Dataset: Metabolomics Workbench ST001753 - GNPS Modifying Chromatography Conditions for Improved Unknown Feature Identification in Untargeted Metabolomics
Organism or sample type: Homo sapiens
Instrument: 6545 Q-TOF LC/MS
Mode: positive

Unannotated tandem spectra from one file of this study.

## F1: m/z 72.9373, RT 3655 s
(72.937) 100
(55.935) 65
(45.034) 12

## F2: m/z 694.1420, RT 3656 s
(694.142) 100
(625.751) 1
(625.694) 11
(600.096) 2
(506.058) 8
(376.852) 2
(264.202) 5
(120.903) 1
(43.018) 16

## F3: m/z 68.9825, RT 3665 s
(65.965) 86
(42.033) 100

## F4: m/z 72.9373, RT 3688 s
(72.937) 90
(55.935) 100
(45.035) 15
(44.996) 4

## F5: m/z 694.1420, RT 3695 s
(694.142) 100
(648.905) 3
(640.727) 4
(632.150) 7
(628.129) 4
(619.046) 3
(579.717) 7
(506.056) 5
(463.047) 5
(398.090) 3

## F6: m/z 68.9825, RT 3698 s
(42.034) 69
(41.072) 5
(41.062) 9
(41.040) 100

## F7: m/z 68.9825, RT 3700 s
(55.934) 5
(52.940) 23
(42.034) 100
(41.038) 19

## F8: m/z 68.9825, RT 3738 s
(46.395) 4
(42.033) 19
(41.039) 100
(40.026) 31

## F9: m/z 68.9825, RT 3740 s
(42.034) 100
(41.040) 16

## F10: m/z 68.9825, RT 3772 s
(42.236) 5
(42.229) 5
(42.034) 100
(41.038) 30
(41.003) 16
(40.987) 38

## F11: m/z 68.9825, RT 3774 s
(53.040) 21
(42.034) 88
(41.040) 100
(41.022) 14

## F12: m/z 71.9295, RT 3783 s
(71.929) 13
(57.058) 25
(56.049) 10
(55.956) 25
(55.934) 29
(55.054) 16
(44.050) 100
(42.034) 11

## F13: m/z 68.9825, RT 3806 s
(42.034) 100
(41.013) 48

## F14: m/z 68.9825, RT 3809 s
(53.039) 7
(52.940) 10
(42.035) 29
(41.039) 100
(41.002) 87

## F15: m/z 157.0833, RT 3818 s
(139.016) 12
(112.965) 13
(112.897) 25
(96.937) 97
(92.967) 21
(83.929) 54
(83.049) 11
(56.965) 58
(56.943) 26
(52.948) 100

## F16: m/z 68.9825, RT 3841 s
(42.034) 100
(41.038) 83
(40.987) 77
(40.018) 47

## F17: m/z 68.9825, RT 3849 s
(42.034) 100
(41.040) 20

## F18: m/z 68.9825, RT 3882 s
(53.941) 58
(42.033) 11
(41.038) 100

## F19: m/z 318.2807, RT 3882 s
(318.280) 100
(300.266) 13
(282.258) 56
(274.272) 7
(256.262) 15
(244.977) 6
(127.037) 7
(114.073) 5
(102.089) 4
(71.083) 6

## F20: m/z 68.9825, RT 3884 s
(42.338) 20
(42.058) 6
(42.034) 100

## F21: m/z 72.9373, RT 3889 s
(72.937) 100
(55.935) 80
(45.033) 11
(44.992) 4
(42.035) 3

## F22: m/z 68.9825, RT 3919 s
(66.069) 24
(42.407) 7
(42.032) 65
(41.038) 55
(41.022) 61
(41.014) 100

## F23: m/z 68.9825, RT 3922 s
(42.297) 7
(42.033) 100
(41.038) 18

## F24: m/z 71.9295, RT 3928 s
(71.929) 40
(57.056) 15
(56.050) 16
(56.019) 12
(55.957) 28
(55.935) 25
(55.054) 12
(44.050) 100
(43.954) 5
(42.034) 36

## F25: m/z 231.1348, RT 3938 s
(186.898) 20
(182.935) 9
(175.056) 12
(158.045) 7
(157.029) 6
(156.888) 100
(155.855) 19
(111.046) 26
(84.960) 80
(58.962) 6

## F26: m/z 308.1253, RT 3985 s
(308.125) 100
(265.086) 15
(262.947) 18
(259.829) 32
(248.963) 15
(208.017) 14
(193.012) 14
(148.124) 35
(83.049) 22
(59.048) 15

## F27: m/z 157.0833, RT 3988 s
(142.074) 22
(106.976) 17
(100.931) 26
(98.948) 19
(96.938) 100
(86.096) 16
(83.930) 41
(56.965) 21
(52.949) 90
(43.029) 19

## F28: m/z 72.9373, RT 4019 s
(72.937) 100
(55.935) 54
(45.034) 11

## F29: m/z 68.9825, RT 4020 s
(65.963) 23
(53.939) 13
(42.034) 80
(41.292) 39
(41.039) 100

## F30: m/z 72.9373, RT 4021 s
(72.937) 100
(58.040) 3
(55.935) 61
(55.053) 3
(45.053) 3
(45.034) 16
(43.018) 3

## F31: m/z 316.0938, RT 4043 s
(316.094) 100
(299.275) 11
(284.856) 35
(268.240) 16
(253.837) 10
(240.770) 10
(154.891) 20
(114.072) 27
(83.050) 14
(80.954) 27

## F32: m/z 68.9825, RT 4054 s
(52.940) 26
(42.083) 65
(42.034) 100

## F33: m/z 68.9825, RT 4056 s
(41.038) 100

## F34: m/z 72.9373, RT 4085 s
(72.938) 85
(55.935) 100
(45.034) 17
(44.049) 6

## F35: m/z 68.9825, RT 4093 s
(42.034) 74
(41.205) 11
(41.038) 100

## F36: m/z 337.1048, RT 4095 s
(337.104) 100
(291.225) 23
(258.846) 24
(257.831) 11
(249.827) 10
(242.872) 12
(193.114) 10
(163.038) 25
(88.976) 27
(68.993) 24

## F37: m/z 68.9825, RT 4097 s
(44.961) 5
(42.035) 100
(41.040) 47
(40.987) 17

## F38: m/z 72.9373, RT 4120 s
(72.937) 100
(55.935) 99
(45.035) 11

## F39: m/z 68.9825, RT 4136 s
(52.939) 20
(41.039) 100

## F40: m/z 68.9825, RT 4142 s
(54.035) 43
(42.035) 100
(41.038) 35
(41.002) 25

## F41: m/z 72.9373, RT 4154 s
(72.937) 100
(55.934) 75
(45.034) 13
(44.992) 5
(44.050) 7
(41.038) 4

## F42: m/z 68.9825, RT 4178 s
(42.034) 18
(41.039) 100
(40.494) 10
(40.019) 28

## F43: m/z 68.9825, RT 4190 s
(68.979) 37
(42.033) 100
(41.016) 45

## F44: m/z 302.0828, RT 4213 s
(270.133) 9
(256.116) 5
(215.050) 100
(213.037) 11
(185.113) 7
(175.020) 5
(174.012) 5
(173.006) 20
(161.133) 5
(117.071) 6

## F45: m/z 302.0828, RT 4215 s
(270.134) 12
(215.050) 100
(213.037) 29
(189.035) 10
(175.911) 6
(175.021) 24
(174.014) 8
(173.004) 22
(161.132) 6
(112.099) 5

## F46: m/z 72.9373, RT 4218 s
(72.937) 100
(58.061) 4
(55.957) 4
(55.934) 71
(45.034) 14
(43.018) 6
(41.039) 6

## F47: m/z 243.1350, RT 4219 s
(243.138) 100
(225.111) 70
(202.857) 85
(183.118) 55
(180.024) 25
(175.006) 40
(168.860) 23
(166.919) 87
(165.865) 12
(98.976) 23

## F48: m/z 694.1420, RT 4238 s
(694.134) 100
(652.963) 16
(641.364) 15
(634.973) 16
(620.120) 9
(613.003) 11
(601.743) 8
(519.065) 10
(477.981) 13
(99.986) 15

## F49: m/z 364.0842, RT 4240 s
(305.048) 9
(282.049) 9
(281.046) 100
(279.067) 52
(237.057) 8
(234.030) 9
(233.060) 9
(223.004) 11
(219.043) 19
(207.011) 9

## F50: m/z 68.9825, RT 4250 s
(52.941) 25
(44.496) 13
(42.033) 66
(41.039) 100

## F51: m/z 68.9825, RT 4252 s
(42.035) 100
(41.038) 85

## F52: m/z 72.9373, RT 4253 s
(72.937) 100
(55.935) 68
(45.034) 12
(44.992) 4

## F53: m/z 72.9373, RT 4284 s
(72.937) 100
(56.362) 3
(55.935) 70
(45.034) 3
(44.992) 14
(44.050) 6

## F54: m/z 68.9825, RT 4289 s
(68.984) 17
(42.034) 100
(41.390) 23
(41.065) 39

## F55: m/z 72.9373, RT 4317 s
(72.937) 100
(55.935) 78
(45.034) 12
(44.996) 6
(44.049) 6

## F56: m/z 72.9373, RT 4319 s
(72.937) 82
(55.935) 100
(45.034) 14
(44.992) 4

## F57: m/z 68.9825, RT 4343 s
(52.940) 69
(42.033) 17
(41.039) 100

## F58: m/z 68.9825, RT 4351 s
(52.941) 40
(42.035) 98
(41.064) 5
(41.039) 100
(41.001) 33

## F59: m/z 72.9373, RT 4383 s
(72.938) 100
(55.935) 62
(45.033) 11

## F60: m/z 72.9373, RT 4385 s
(72.937) 100
(55.935) 78
(45.034) 16
(44.997) 8
(43.035) 4
